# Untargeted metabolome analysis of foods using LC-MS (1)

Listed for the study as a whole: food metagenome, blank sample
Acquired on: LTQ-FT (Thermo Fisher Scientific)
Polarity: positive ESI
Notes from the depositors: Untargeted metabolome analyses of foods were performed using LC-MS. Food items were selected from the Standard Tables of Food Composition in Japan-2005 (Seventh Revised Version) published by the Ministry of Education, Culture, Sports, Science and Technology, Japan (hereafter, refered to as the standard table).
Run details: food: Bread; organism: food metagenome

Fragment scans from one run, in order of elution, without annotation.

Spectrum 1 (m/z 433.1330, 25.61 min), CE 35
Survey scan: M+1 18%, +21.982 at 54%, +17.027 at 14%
127.038:0.10
225.091:0.20
250.986:0.23
270.133:0.12
271.075:0.96
287.947:0.32
288.858:0.44
326.194:0.30
344.907:0.29
369.457:0.31
373.865:0.82
386.803:0.48
392.176:0.11
397.154:0.53
405.240:0.39
412.161:0.63
412.944:0.36
414.999:1.00

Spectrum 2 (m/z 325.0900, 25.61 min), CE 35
268.203:1.00
269.215:0.61
307.236:0.12

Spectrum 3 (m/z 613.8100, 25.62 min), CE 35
413.753:0.19
448.985:0.49
451.366:0.22
465.113:0.24
479.141:0.17
490.815:0.27
498.824:0.95
517.270:0.21
523.336:0.33
531.476:0.50
539.374:0.28
559.405:0.17
581.120:0.82
587.424:0.61
593.714:0.24
595.583:1.00
596.309:1.00
604.232:0.83

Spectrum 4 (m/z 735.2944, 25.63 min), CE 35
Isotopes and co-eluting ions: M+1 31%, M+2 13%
398.280:0.08
421.073:0.07
426.302:0.07
438.202:0.11
446.241:0.12
456.282:0.20
473.312:0.08
474.159:0.09
501.323:0.13
513.406:0.10
519.182:0.11
531.500:0.08
537.215:0.19
570.295:0.29
681.479:0.11
699.436:0.32
717.374:1.00
718.669:0.11

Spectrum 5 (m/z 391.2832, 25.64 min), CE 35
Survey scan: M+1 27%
149.007:1.00
149.995:0.63
166.912:0.33
168.100:0.20
235.057:0.10
245.146:0.12
245.977:0.18
248.057:0.19
261.868:0.53
279.055:0.23
280.062:0.68
308.349:0.21
311.134:0.12
352.023:0.39
368.379:0.16
374.293:0.71
382.394:0.54
383.167:0.43

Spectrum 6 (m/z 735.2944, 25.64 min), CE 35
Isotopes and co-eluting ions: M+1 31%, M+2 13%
391.219:0.23
421.392:0.25
427.306:0.23
438.124:0.44
457.217:0.47
475.195:0.21
502.368:0.41
512.295:0.43
513.479:0.38
524.314:0.34
537.658:0.63
553.180:0.38
571.437:0.27
624.682:0.26
625.519:0.27
639.325:0.38
674.616:0.19
718.203:1.00

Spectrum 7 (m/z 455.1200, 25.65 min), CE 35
275.011:0.13
293.134:1.00
328.990:0.29
436.236:0.05
437.316:0.04
440.650:0.06

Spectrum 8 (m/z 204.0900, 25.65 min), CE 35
95.914:0.14
113.994:0.38
125.984:0.31
126.911:0.06
137.944:0.19
143.991:0.34
145.013:0.18
150.025:0.06
156.089:0.22
158.126:0.36
162.123:0.05
163.007:0.40
168.040:1.00
175.840:0.07
180.900:0.06
185.940:0.71
187.059:0.08

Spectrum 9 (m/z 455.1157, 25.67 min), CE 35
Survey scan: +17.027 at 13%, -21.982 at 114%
275.091:0.12
293.156:1.00
329.230:0.10
351.809:0.05
437.327:0.08

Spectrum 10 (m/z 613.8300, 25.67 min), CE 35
311.212:0.43
316.828:0.21
346.003:0.17
484.122:0.47
490.949:0.45
520.851:0.47
529.054:0.27
534.576:0.37
541.222:0.43
542.312:0.26
550.281:0.53
553.108:0.53
557.428:0.34
561.057:0.28
567.820:0.23
582.077:0.61
595.288:1.00
602.219:0.83

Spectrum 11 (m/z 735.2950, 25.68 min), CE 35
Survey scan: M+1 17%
381.452:0.19
390.232:0.18
422.311:0.23
438.241:0.18
439.160:0.14
457.075:0.30
474.332:0.49
475.425:0.35
480.198:0.16
496.355:0.15
537.340:0.15
552.543:0.22
570.571:0.12
571.496:0.41
577.578:0.13
630.452:0.23
700.177:0.30
718.594:1.00

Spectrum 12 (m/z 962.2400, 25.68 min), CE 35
344.816:0.56
368.121:0.18
398.943:0.18
552.900:0.11
595.493:1.00
772.931:0.48
800.737:0.67
820.045:0.19
943.473:0.17

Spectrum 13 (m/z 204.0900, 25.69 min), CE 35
95.981:0.07
113.958:0.45
125.971:0.31
137.968:0.16
143.894:0.31
145.049:0.11
155.941:0.18
157.973:0.22
163.008:0.32
167.998:1.00
180.886:0.16
185.979:0.50
187.036:0.07
194.853:0.08

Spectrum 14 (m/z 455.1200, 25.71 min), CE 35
275.088:0.13
293.137:1.00
329.201:0.15
427.216:0.06
436.428:0.07
440.730:0.05
442.111:0.05

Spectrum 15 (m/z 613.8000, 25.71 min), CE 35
412.073:0.12
448.293:0.08
523.443:0.10
537.982:0.09
554.606:0.06
567.341:0.29
575.239:0.47
578.170:0.10
590.693:0.41
594.832:0.07
596.281:1.00

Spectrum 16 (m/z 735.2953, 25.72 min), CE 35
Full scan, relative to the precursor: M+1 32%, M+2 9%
315.141:0.18
425.335:0.17
427.138:0.28
445.527:0.24
475.119:0.20
514.536:0.20
520.466:0.15
537.447:0.21
553.123:0.43
589.232:0.29
638.776:0.19
639.632:0.31
674.320:0.21
682.524:0.17
700.529:0.26
708.989:0.24
716.186:0.72
718.388:1.00

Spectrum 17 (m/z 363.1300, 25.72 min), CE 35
245.035:0.13
263.076:1.00
344.189:0.09
345.246:0.25
353.708:0.08

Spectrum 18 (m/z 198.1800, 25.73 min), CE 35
69.043:0.12
83.007:0.53
92.954:0.25
95.036:0.12
97.011:0.27
99.965:0.21
106.990:0.30
110.999:0.13
114.086:0.08
121.040:0.19
125.054:0.15
128.075:0.15
156.988:0.15
162.901:0.21
170.053:0.20
179.983:1.00
181.017:0.10
188.792:0.18

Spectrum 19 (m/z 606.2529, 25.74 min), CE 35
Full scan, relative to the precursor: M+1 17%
361.224:0.07
374.224:0.31
455.378:0.04
456.312:0.05
473.266:1.00
566.164:0.05
571.138:0.05
588.221:0.07
589.400:0.07

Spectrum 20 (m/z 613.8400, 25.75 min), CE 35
247.047:0.14
254.321:0.13
517.135:0.53
527.472:0.16
529.447:0.20
537.590:0.20
548.053:0.20
549.350:0.77
555.144:0.17
563.014:0.41
567.894:0.31
572.960:0.23
577.665:0.89
593.714:0.29
594.737:1.00
596.082:0.42
597.502:0.17
604.427:0.31

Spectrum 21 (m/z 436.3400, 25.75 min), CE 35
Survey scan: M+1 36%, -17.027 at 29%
278.865:0.11
289.000:0.05
342.900:0.04
363.185:0.05
371.879:0.04
376.206:0.07
388.838:0.04
391.134:1.00
416.112:0.05
418.434:0.06
419.668:0.09
427.860:0.05

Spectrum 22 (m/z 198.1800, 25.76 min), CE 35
80.974:0.17
82.904:0.37
86.064:0.16
92.996:0.23
95.004:0.12
96.868:0.39
106.981:0.28
110.845:0.21
113.966:0.25
120.984:0.12
125.117:0.33
128.067:0.15
134.899:0.19
141.990:0.15
154.067:0.22
156.930:0.18
170.216:0.12
180.062:1.00

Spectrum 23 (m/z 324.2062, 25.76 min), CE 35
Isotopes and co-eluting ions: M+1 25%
268.177:0.25
269.251:1.00
307.196:0.19

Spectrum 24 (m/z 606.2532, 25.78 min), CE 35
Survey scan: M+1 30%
361.159:0.06
374.193:0.35
456.210:0.05
473.265:1.00
589.157:0.10

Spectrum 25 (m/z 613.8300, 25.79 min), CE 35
216.813:0.21
399.249:0.50
520.833:0.41
545.949:1.00
556.344:0.26
577.260:0.73
578.258:0.17
596.456:0.32
604.120:0.29
605.165:0.70

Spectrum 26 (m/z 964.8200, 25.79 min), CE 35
341.658:0.14
594.464:0.15
832.156:0.43
845.682:0.55
866.189:1.00

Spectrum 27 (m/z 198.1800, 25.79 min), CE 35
65.013:0.16
78.924:0.12
83.025:0.21
95.009:0.34
96.853:0.58
100.071:0.11
107.094:0.12
114.137:0.14
121.019:0.41
124.053:0.14
128.083:0.19
134.930:0.18
156.030:0.23
156.997:0.18
162.939:0.19
169.941:0.12
180.040:1.00
180.884:0.33

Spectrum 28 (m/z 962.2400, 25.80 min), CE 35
459.221:0.20
705.435:0.42
877.234:1.00

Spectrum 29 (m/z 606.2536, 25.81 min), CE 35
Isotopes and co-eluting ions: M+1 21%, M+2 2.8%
361.355:0.07
374.235:0.47
445.288:0.05
456.215:0.05
473.257:1.00
588.060:0.09
589.274:0.08

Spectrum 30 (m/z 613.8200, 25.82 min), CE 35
361.939:0.22
380.053:0.08
381.224:0.26
406.195:0.50
415.865:0.09
482.236:0.09
487.370:0.40
516.162:0.11
524.363:0.17
539.877:0.33
542.597:1.00
549.948:0.22
567.269:0.11
578.143:0.11
585.245:0.09
594.552:0.88
595.495:0.80
596.388:0.29

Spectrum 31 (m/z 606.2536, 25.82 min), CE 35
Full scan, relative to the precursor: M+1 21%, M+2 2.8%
361.243:0.06
374.250:0.36
375.358:0.09
473.202:1.00
474.240:0.28
589.318:0.11

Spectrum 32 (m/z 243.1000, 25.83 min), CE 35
98.859:0.14
111.029:0.08
116.967:0.08
127.038:0.56
146.931:0.07
150.865:0.09
157.889:0.05
175.180:0.08
195.125:0.04
197.004:0.19
198.941:0.05
201.923:0.32
205.114:0.05
215.236:0.07
219.914:0.15
225.077:1.00
234.172:0.06

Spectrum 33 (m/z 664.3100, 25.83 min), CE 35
339.316:0.06
522.492:0.06
566.578:0.06
580.219:0.11
610.390:0.29
628.273:0.15
644.507:0.19
646.329:1.00
647.472:0.06
651.888:0.10

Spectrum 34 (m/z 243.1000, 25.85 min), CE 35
99.019:0.04
116.916:0.10
127.018:1.00
153.087:0.12
168.033:0.05
174.868:0.05
182.852:0.07
197.118:0.30
201.873:0.28
207.081:0.35
212.081:0.04
225.063:0.99
226.110:0.05

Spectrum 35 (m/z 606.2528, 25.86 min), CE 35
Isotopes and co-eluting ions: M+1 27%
361.133:0.13
374.147:0.57
375.218:0.07
445.242:0.06
456.236:0.06
473.153:1.00
474.169:0.50
579.352:0.05
588.916:0.23

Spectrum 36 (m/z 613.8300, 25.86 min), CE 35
389.875:0.62
451.122:0.67
473.498:0.26
478.805:0.24
488.548:0.32
499.317:0.25
501.204:0.24
524.733:0.42
529.123:0.22
563.690:0.92
565.325:0.51
567.969:0.22
575.146:0.33
578.127:0.44
595.669:1.00
599.250:0.60
601.326:0.26
602.412:0.57

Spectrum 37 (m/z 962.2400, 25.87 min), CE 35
408.350:0.07
475.418:0.12
674.470:0.05
805.599:0.20
872.125:0.43
907.703:1.00

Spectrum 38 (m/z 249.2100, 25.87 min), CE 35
116.895:0.08
172.907:1.00
174.811:0.10
188.880:0.05
202.962:0.08
208.140:0.05
231.003:0.19

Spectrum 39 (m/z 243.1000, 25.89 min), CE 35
110.954:0.04
117.045:0.11
126.960:0.87
170.985:0.09
182.096:0.04
183.103:0.13
193.243:0.05
197.053:0.18
198.237:0.04
201.941:0.25
206.929:0.16
211.186:0.15
213.149:0.09
215.015:0.16
221.930:0.08
225.049:1.00
233.988:0.09

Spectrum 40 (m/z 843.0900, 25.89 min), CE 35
570.787:1.00
663.922:0.55
806.494:0.54

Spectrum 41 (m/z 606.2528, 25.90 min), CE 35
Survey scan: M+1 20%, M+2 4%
343.250:0.04
361.197:0.11
374.167:0.38
375.135:0.12
445.320:0.09
456.006:0.06
473.216:1.00
474.220:0.41
582.268:0.06
588.231:0.12
589.225:0.16
593.581:0.06

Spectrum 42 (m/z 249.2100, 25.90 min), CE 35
114.844:0.21
159.078:0.08
172.943:1.00
177.138:0.07
203.092:0.07
231.055:0.22

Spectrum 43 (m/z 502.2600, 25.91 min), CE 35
170.110:0.11
261.102:0.26
299.101:0.17
328.125:0.58
356.182:1.00
374.223:0.55
399.315:0.06
431.223:0.07
449.339:0.06
464.486:0.08
466.357:0.18
467.329:0.16
471.229:0.06
484.198:0.88
485.218:0.16
488.854:0.12
491.547:0.06
493.453:0.13

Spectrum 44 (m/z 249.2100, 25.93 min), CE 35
132.921:0.06
136.037:0.07
172.895:1.00
174.980:0.08
203.007:0.12
208.030:0.07
231.079:0.42

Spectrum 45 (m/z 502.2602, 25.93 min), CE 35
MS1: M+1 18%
215.142:0.07
254.125:0.13
261.038:0.58
299.250:0.14
328.275:0.87
356.229:1.00
370.892:0.25
374.299:0.76
375.940:0.05
449.084:0.05
460.398:0.05
466.348:0.10
467.355:0.20
479.370:0.18
484.149:0.82
485.218:0.28
491.562:0.13
492.962:0.24

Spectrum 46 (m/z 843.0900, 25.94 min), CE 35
337.846:0.74
423.325:0.38
532.017:0.57
688.290:0.37
746.975:0.44
761.519:0.70
772.487:0.54
776.144:0.80
792.205:0.66
807.638:0.61
818.859:0.72
825.245:1.00

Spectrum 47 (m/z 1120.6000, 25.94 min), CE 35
683.862:0.31
860.027:1.00
1071.252:0.57

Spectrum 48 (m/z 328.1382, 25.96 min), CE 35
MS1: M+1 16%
310.161:1.00

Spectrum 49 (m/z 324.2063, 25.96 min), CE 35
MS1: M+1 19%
268.166:1.00

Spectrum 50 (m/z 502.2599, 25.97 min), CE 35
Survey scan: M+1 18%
147.127:0.07
204.180:0.09
243.057:0.08
261.148:0.56
271.143:0.08
299.171:0.30
311.198:0.08
328.283:0.80
338.297:0.08
356.261:1.00
374.240:0.67
439.218:0.10
454.849:0.19
462.791:0.12
466.368:0.19
467.248:0.28
484.350:0.89
485.277:0.26

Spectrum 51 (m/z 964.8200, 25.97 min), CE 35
278.968:0.49
622.743:0.82
640.622:0.47
740.468:1.00
756.289:0.52
784.226:0.75
803.085:0.79
816.977:0.34

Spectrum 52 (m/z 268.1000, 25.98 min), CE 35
135.919:1.00
227.038:0.05
250.019:0.09

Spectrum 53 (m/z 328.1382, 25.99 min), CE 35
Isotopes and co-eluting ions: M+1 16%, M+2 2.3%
310.121:1.00

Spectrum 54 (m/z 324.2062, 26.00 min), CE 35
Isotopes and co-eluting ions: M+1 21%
268.161:1.00

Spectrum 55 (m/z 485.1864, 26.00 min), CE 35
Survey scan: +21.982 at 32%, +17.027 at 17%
225.061:0.17
242.809:0.93
337.292:0.16
357.057:0.51
363.683:0.32
373.307:0.11
405.394:0.10
409.211:0.18
412.505:0.19
439.279:0.21
441.007:0.22
442.508:0.12
467.000:0.94
467.991:0.34
471.144:0.23
474.184:0.53
476.126:0.45
476.865:1.00

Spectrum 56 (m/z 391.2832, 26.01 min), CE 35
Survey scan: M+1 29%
148.993:0.24
150.027:0.24
231.133:0.11
258.867:0.12
260.266:0.18
261.171:0.38
262.190:0.22
279.827:1.00
320.102:0.39
321.145:0.11
333.056:0.09
343.779:0.11
356.143:0.10
368.796:0.17
370.413:0.14
374.228:0.86
376.708:0.10
383.271:0.16

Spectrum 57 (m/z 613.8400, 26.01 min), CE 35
365.411:0.25
379.421:0.22
411.876:0.31
450.979:0.80
454.447:0.41
497.161:0.25
498.446:0.27
499.845:0.23
523.218:0.46
551.264:0.38
556.500:0.44
569.168:1.00
576.034:0.61
577.328:0.80
578.303:0.58
595.620:0.66
596.358:0.26
604.536:0.28

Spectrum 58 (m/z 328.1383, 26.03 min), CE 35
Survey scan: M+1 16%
310.159:1.00

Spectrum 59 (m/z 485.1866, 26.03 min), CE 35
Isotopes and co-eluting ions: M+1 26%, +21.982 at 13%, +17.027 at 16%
242.916:1.00
316.154:0.09
366.233:0.12
379.218:0.06
423.111:0.18
426.156:0.06
433.223:0.33
454.784:0.06

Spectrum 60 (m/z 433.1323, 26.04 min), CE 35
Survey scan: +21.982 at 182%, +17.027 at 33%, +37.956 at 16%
145.000:0.19
173.054:0.22
253.168:0.19
271.063:1.00
277.075:0.28
286.178:0.18
288.759:0.24
314.198:0.25
336.942:0.41
349.064:0.34
374.682:0.46
379.321:0.20
386.923:0.32
388.237:0.34
404.981:0.78
414.380:0.53
415.238:0.56
423.856:0.61
